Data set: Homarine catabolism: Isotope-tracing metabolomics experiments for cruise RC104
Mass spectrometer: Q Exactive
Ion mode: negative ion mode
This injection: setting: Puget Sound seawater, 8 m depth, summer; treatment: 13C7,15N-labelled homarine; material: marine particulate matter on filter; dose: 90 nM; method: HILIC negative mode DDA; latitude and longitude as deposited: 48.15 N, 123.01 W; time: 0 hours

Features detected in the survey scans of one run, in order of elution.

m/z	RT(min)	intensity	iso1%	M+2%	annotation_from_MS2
61.9870	0.06	3.7e6	-	-
209.9484	0.06	1.9e5	-	-
85.9983	0.11	1.9e5	-	-
105.9881	0.11	1.2e5	-	-
61.1150	0.11	9.2e4	-	-
84.9499	0.13	4.4e5	-	-
94.9641	0.15	1.3e5	-	-
82.9528	0.17	1.2e6	-	-
61.0008	0.17	1.2e5	-	-
214.0808	0.20	1.4e5	-	-
61.0005	0.22	1.3e5	-	-
109.0394	0.33	4.8e5	-	-
214.0810	0.37	1.7e5	-	-
212.0548	0.37	1.3e5	-	-
61.9951	0.48	2.0e6	-	-
62.9960	0.48	1.9e6	-	-
61.1149	0.48	9.7e4	-	-
61.0006	0.50	1.6e5	-	-
212.0941	0.56	1.1e5	-	-
130.0399	0.70	1.0e5	-	-
61.0007	0.76	1.3e5	-	-
61.1150	0.76	1.1e5	-	-
214.0808	0.78	1.5e5	-	-
61.9953	0.81	1.6e6	-	-
121.0507	0.89	2.8e5	-	-
122.0347	0.89	1.1e5	-	-
66.0085	0.89	9.2e4	-	-
214.0808	0.96	1.2e5	-	-
61.0005	0.98	1.4e5	-	-
122.9663	1.07	1.4e5	-	-
61.9870	1.09	2.3e6	-	-
214.0808	1.15	1.5e5	-	-
80.0105	1.15	9.2e4	-	-
162.9591	1.24	1.1e5	-	-
188.9386	1.26	1.2e5	-	-
61.9870	1.29	2.9e6	-	-
121.0507	1.29	1.4e5	-	-
130.0399	1.29	8.9e4	-	-
351.0446	1.35	1.3e5	14	-
228.9314	1.35	9.8e4	-	-
61.0007	1.40	1.0e5	-	-
100.9843	1.44	2.0e5	-	-
61.9870	1.51	1.2e6	-	-
223.0194	1.53	2.7e5	8	-
82.0397	1.57	1.7e5	-	-
61.1151	1.59	9.8e4	-	-
157.1224	1.64	1.6e5	-	-
214.0810	1.72	1.4e5	-	-
143.1066	1.81	1.5e5	10	-
129.0909	1.92	1.2e5	-	-
207.0115	1.94	3.9e5	12	6
185.0270	1.94	1.1e5	15	-
183.0113	1.99	2.3e5	-	-
61.9870	2.12	9.9e5	-	-
199.0064	2.14	9.6e4	-	-
115.0752	2.24	2.0e6	5	-
171.0112	2.24	4.8e5	-	-
61.0007	2.24	1.1e5	-	-
61.9870	2.26	9.8e5	-	-
91.0207	2.27	1.9e6	-	-
74.9895	2.27	1.2e5	-	-
61.9953	2.30	1.6e6	-	-
214.0809	2.30	1.4e5	-	-
61.9870	2.32	9.2e5	-	-
139.0059	2.34	3.2e5	-	-	C4H8FS2-
101.0595	2.41	7.2e5	5	-
233.1025	2.41	3.1e5	-	-
61.9870	2.48	7.8e5	-	-
96.9588	2.48	2.1e5	-	-
214.0806	2.50	1.4e5	-	-
61.0005	2.50	1.2e5	-	-
61.9951	2.52	1.5e6	-	-
62.9960	2.55	1.5e6	-	-
214.0805	2.57	1.5e5	-	-
100.9843	2.59	1.7e5	-	-
61.1150	2.59	1.1e5	-	-
61.9953	2.62	1.7e6	-	-
74.9925	2.64	9.8e4	-	-
61.9951	2.66	1.7e6	-	-
62.9960	2.66	1.7e6	-	-
61.9870	2.66	9.4e5	-	-
61.0006	2.70	1.4e5	-	-
61.9953	2.72	1.6e6	-	-
61.1149	2.74	1.0e5	-	-
62.9960	2.76	1.7e6	-	-
107.0350	2.79	4.3e5	4	-
132.0555	2.79	2.2e5	9	-
145.0508	2.79	1.6e5	-	-
92.0241	2.79	1.6e5	-	-
107.0431	2.79	1.1e5	-	-
65.0132	2.79	1.0e5	-	-
105.0445	2.79	9.4e4	-	-
111.0551	2.79	8.9e4	-	-
61.9870	2.81	9.5e5	-	-
214.0809	2.85	1.5e5	-	-
61.9870	3.01	9.5e5	-	-
61.0004	3.07	1.2e5	-	-
61.0007	3.12	1.3e5	-	-
107.0350	3.16	3.3e5	-	-
124.9902	3.16	3.2e5	-	-
120.0555	3.16	1.1e5	-	-
145.0508	3.16	9.3e4	-	-
61.0005	3.18	1.2e5	-	-
61.9870	3.29	9.6e5	-	-
81.0445	3.40	3.5e5	-	-
96.9588	3.40	1.4e5	-	-
214.0809	3.47	1.5e5	-	-
61.0006	3.67	1.2e5	-	-
87.0438	3.76	5.2e5	5	-
233.0661	3.78	3.7e5	-	-
61.9870	3.85	1.0e6	-	-
137.0345	3.87	1.7e5	-	-
145.0508	3.91	1.0e5	-	-
61.9959	3.94	1.5e5	-	-
61.0007	4.01	1.2e5	-	-
61.1150	4.02	1.0e5	-	-
61.0005	4.13	1.3e5	-	-
110.9745	4.16	2.6e5	-	-
92.0241	4.20	1.2e5	-	-
61.9870	4.26	1.1e6	-	-
109.0394	4.26	3.2e5	-	-
61.0007	4.26	1.3e5	-	-
61.9870	4.33	1.1e6	-	-
81.0445	4.33	3.8e5	-	-
214.0809	4.35	1.6e5	-	-
95.9788	4.40	1.1e5	-	-
61.0005	4.44	1.3e5	-	-
214.0806	4.46	1.4e5	-	-
212.0547	4.46	9.5e4	-	-
132.0555	4.50	1.9e5	8	-
120.0555	4.50	1.4e5	-	-
145.0508	4.53	1.1e5	-	-
95.9788	4.55	1.1e5	-	-
61.0005	4.76	1.2e5	-	-
214.0809	4.83	1.5e5	-	-
74.9925	4.85	9.2e4	-	-
106.0397	4.93	1.7e6	-	-
107.0350	4.93	3.6e5	-	-
132.0555	4.93	1.9e5	-	-
120.0554	4.93	1.0e5	-	-
61.9870	4.98	1.7e6	-	-
214.0806	4.98	1.4e5	-	-
214.0807	5.09	1.3e5	-	-
134.0460	5.12	2.5e5	-	-
212.0945	5.12	9.5e4	-	-
74.9925	5.12	9.0e4	-	-
61.0004	5.16	1.0e5	-	-
76.9687	5.18	1.3e5	-	-
214.0809	5.29	1.5e5	-	-
209.9484	5.36	4.9e5	11	14
61.9870	5.38	5.9e6	-	-
146.9648	5.38	6.2e5	-	-
73.0282	5.42	2.1e5	-	-
61.0006	5.47	9.6e4	-	-
76.9687	5.52	1.5e5	-	-
61.0005	5.61	1.3e5	-	-
61.9953	5.65	1.6e6	-	-
82.0397	5.65	1.3e5	-	-
61.0007	5.68	1.2e5	-	-
92.0241	5.68	8.8e4	-	-
107.0350	5.70	3.4e5	-	-
145.0508	5.70	1.2e5	-	-
120.0555	5.70	9.7e4	-	-
61.0005	5.74	1.3e5	-	-
61.1147	5.74	9.0e4	-	-
61.0007	5.88	1.1e5	-	-
74.9925	5.92	9.7e4	-	-
136.0392	6.08	1.1e5	12	-
172.0064	6.08	8.8e4	-	-
214.0810	6.10	1.5e5	-	-
61.0006	6.10	1.3e5	-	-
61.1150	6.19	9.3e4	-	-
214.0808	6.47	1.4e5	-	-
94.9793	6.59	2.6e6	0	3
91.0288	6.60	2.0e5	-	-
214.0807	6.63	1.3e5	-	-
61.9870	6.65	1.8e6	-	-
62.9960	6.67	1.6e6	-	-
61.9953	6.72	1.8e6	-	-
214.0807	6.74	1.8e5	-	-
61.9950	6.76	1.7e6	-	-
61.0005	6.76	1.3e5	-	-
61.0166	6.78	8.9e4	-	-
89.0231	6.81	8.0e5	3	18
61.9951	6.85	1.8e6	-	-
61.1150	6.85	1.0e5	-	-
214.0810	6.86	1.6e5	-	-
61.0007	6.89	1.4e5	-	-
61.9952	6.93	1.7e6	-	-
107.0350	6.95	3.2e5	-	-
145.0508	6.95	1.2e5	-	-
61.1150	6.97	8.7e4	-	-
61.9870	7.02	1.9e6	-	-
61.9951	7.04	1.8e6	-	-
61.0004	7.08	1.0e5	-	-
107.0350	7.10	3.8e5	-	-
91.0288	7.10	2.1e5	-	-
145.0509	7.10	1.2e5	-	-
61.9953	7.13	1.5e6	-	-
61.9951	7.18	1.6e6	-	-
74.9925	7.20	3.5e5	-	-
61.9952	7.22	1.5e6	-	-
74.9925	7.39	4.3e5	-	-
61.9952	7.41	1.5e6	-	-
91.0288	7.46	1.9e5	-	-
61.9870	7.48	6.4e6	-	-
61.9952	7.50	1.5e6	-	-
61.0007	7.54	1.2e5	-	-
130.0861	7.54	9.5e4	-	-
62.9960	7.57	1.5e6	-	-
74.9925	7.57	5.2e5	-	-
61.9951	7.59	1.6e6	-	-
214.0809	7.59	1.5e5	-	-
132.9831	7.63	1.4e5	-	-
61.9870	7.66	1.8e6	-	-
74.9925	7.66	5.8e5	-	-
61.9953	7.69	1.4e6	-	-
61.9870	7.76	1.9e6	-	-
61.9965	7.81	1.0e5	-	-
61.0008	7.81	9.7e4	-	-
157.0148	7.81	9.3e4	-	-
61.9951	7.85	1.6e6	-	-
62.9960	7.85	1.4e6	-	-
61.0004	7.87	1.2e5	-	-
178.0711	7.87	1.2e5	-	-
214.0807	7.90	1.5e5	-	-
116.0704	7.92	1.1e5	-	-
159.0288	8.10	1.1e5	13	-
61.9870	8.13	2.3e6	-	-
128.0341	8.13	6.6e5	-	-
106.0397	8.18	2.3e6	5	-
107.0350	8.18	5.6e5	-	-
83.0238	8.18	5.4e5	3	-
109.0394	8.18	5.1e5	-	-
132.0555	8.18	3.2e5	-	-
91.0288	8.18	2.9e5	6	-
145.0509	8.18	2.1e5	-	-
82.0397	8.18	1.8e5	-	-
82.0285	8.18	1.5e5	-	-
92.0241	8.18	1.5e5	-	-
120.0555	8.18	1.3e5	-	-
136.0505	8.18	1.3e5	-	-
121.0507	8.18	1.1e5	-	-
105.0445	8.18	1.1e5	-	-
134.0348	8.18	1.1e5	-	-
148.0505	8.18	1.0e5	-	-
150.0662	8.18	9.7e4	-	-
65.0132	8.18	9.6e4	-	-
123.0551	8.18	9.4e4	-	-
118.0398	8.18	9.3e4	-	-
133.0508	8.18	9.3e4	-	-
68.0129	8.18	8.9e4	-	-
110.0347	8.18	8.8e4	-	-
124.9902	8.20	8.0e5	2	4
102.9874	8.20	1.3e5	-	-
214.0809	8.25	1.1e5	-	-
61.0007	8.32	9.5e4	-	-
136.0392	8.43	1.2e5	9	-
61.0005	8.47	1.1e5	-	-
145.0509	8.58	1.2e5	-	-
74.9925	8.67	1.0e6	-	-
212.0546	8.72	8.9e4	-	-
140.9644	8.74	1.3e5	14	-
150.0410	8.86	4.2e5	-	-
184.8220	8.91	2.4e5	-	-
214.0809	8.91	1.5e5	10	-
301.6828	8.93	3.1e5	-	-
180.8261	8.93	1.9e5	-	-
61.0007	8.93	1.7e5	-	-
78.9175	8.95	8.6e6	-	-
142.9161	8.95	2.3e6	1	-
61.0165	8.95	1.6e5	-	-
80.9155	8.96	1.1e7	-	-
61.9951	8.96	2.4e6	-	-
62.9960	8.96	2.1e6	-	-
182.8241	8.96	4.2e5	-	-
61.1149	8.96	1.4e5	-	-
292.6900	8.96	1.1e5	-	-
61.0169	8.96	9.8e4	-	-
140.9181	9.00	2.3e6	-	-
294.6879	9.00	3.4e5	-	-
61.0004	9.00	1.8e5	-	-
220.7661	9.00	1.5e5	-	-
61.9951	9.05	2.3e6	-	-
303.6809	9.09	3.9e5	-	-
222.7642	9.09	3.3e5	-	-
305.6789	9.11	2.2e5	-	-
61.0007	9.13	1.7e5	-	-
214.0806	9.13	1.3e5	-	-
106.0397	9.15	1.9e6	5	1
107.0350	9.15	4.7e5	3	-
109.0394	9.15	3.7e5	-	-
91.0288	9.15	2.9e5	-	-
81.0445	9.15	2.3e5	-	-
145.0508	9.15	2.0e5	-	-
92.0240	9.15	1.5e5	-	-
105.0445	9.15	1.3e5	-	-
120.0555	9.15	1.3e5	-	-
130.0398	9.15	1.0e5	-	-
110.0347	9.15	9.6e4	-	-
131.0351	9.15	9.4e4	-	-
121.0507	9.15	9.4e4	-	-
134.0348	9.15	8.8e4	-	-
214.0808	9.19	1.3e5	-	-
299.6848	9.22	1.0e5	-	-
155.0009	9.26	2.2e5	-	-
61.1149	9.26	1.2e5	-	-
302.6824	9.26	1.1e5	-	-
61.0006	9.29	1.7e5	-	-
224.7622	9.32	2.7e5	-	-
306.6778	9.32	1.0e5	-	-
296.6858	9.34	3.1e5	-	-
298.6838	9.34	1.1e5	-	-
134.9807	9.36	1.2e5	-	-
304.6800	9.40	1.5e5	-	-
214.0810	9.44	1.4e5	-	-
61.9870	9.51	1.8e6	-	-
132.0555	9.51	2.3e5	-	-
61.1149	9.51	1.6e5	-	-
133.9839	9.51	1.1e5	-	-
132.9831	9.55	4.1e5	-	-
152.9948	9.55	1.4e5	-	-
75.9933	9.57	2.1e5	-	-
61.0005	9.57	1.5e5	-	-
114.0548	9.57	1.2e5	-	-
61.0167	9.57	1.1e5	-	-
61.1149	9.57	1.1e5	-	-
190.9741	9.57	9.8e4	-	-
90.9700	9.68	4.4e5	-	-
214.0808	9.68	1.3e5	-	-
176.8164	9.68	1.2e5	-	-
76.9900	9.70	2.8e5	-	-
178.8145	9.70	1.5e5	-	-
250.7385	9.70	1.4e5	-	-
61.9870	9.72	1.4e6	-	-
206.7885	9.76	1.6e5	-	-
204.7909	9.76	1.4e5	-	-
197.8072	9.81	4.1e5	-	-
199.8043	9.81	2.0e5	-	-
195.8101	9.83	2.9e5	-	-
209.9483	9.83	1.2e5	13	20
184.9264	9.89	1.7e5	-	-
214.0800	9.91	1.1e5	-	-
61.9870	9.95	1.3e6	-	-
182.9292	9.95	3.7e5	14	-
134.8649	9.98	1.2e5	-	-
169.8326	9.98	1.0e5	-	-
132.8667	10.00	3.5e5	-	-
61.9870	10.04	1.5e6	-	-
107.0350	10.04	2.5e5	-	-
145.0509	10.04	9.4e4	-	-
92.9267	10.07	3.3e5	-	-
61.0165	10.07	8.9e4	-	-
174.8384	10.09	2.9e5	13	59
172.8407	10.09	2.5e5	13	-
134.8637	10.09	2.0e5	-	-
136.8620	10.12	9.9e4	-	-
167.8357	10.16	1.1e5	-	-
92.9267	10.18	4.2e5	-	-
61.1150	10.20	1.0e5	-	-
212.9393	10.23	1.0e5	12	74
131.8888	10.27	8.2e5	-	-
94.9237	10.34	3.1e5	-	-
127.0501	10.34	2.4e5	8	-
61.0005	10.34	1.3e5	-	-
131.8888	10.44	9.2e5	-	-
92.9267	10.44	5.3e5	-	-
134.8824	10.44	4.7e5	-	-
61.1150	10.44	1.0e5	-	-
144.8686	10.46	2.1e5	-	-
112.9219	10.47	1.2e6	-	-
132.8852	10.50	3.5e6	-	-
61.0168	10.50	1.1e5	-	-
248.0513	10.50	1.1e5	-	-
128.8909	10.54	7.3e6	13	-
61.9954	10.54	1.5e6	-	-
70.9448	10.54	4.8e5	-	-
72.9418	10.54	4.0e5	-	-
146.8656	10.54	1.9e5	-	-
130.8880	10.57	8.1e6	-	-
94.9238	10.57	3.2e5	-	-
106.0398	10.60	2.2e6	4	-
107.0350	10.60	3.6e5	-	-
132.0555	10.60	3.0e5	-	-
145.0509	10.60	1.8e5	-	-
130.0399	10.60	1.5e5	-	-
131.0351	10.60	1.4e5	-	-
120.0555	10.60	1.3e5	-	-
148.0505	10.60	1.2e5	-	-
157.0509	10.60	1.2e5	-	-
118.0398	10.60	1.1e5	-	-
133.0507	10.60	1.1e5	-	-
105.0445	10.60	1.1e5	-	-
289.0694	10.60	1.0e5	-	-
171.0667	10.60	9.9e4	-	-
134.0348	10.60	9.5e4	-	-
163.0616	10.60	9.4e4	-	-
61.9870	10.64	5.1e6	-	-
98.9655	10.64	4.3e6	-	-
155.9101	10.66	1.9e6	-	-
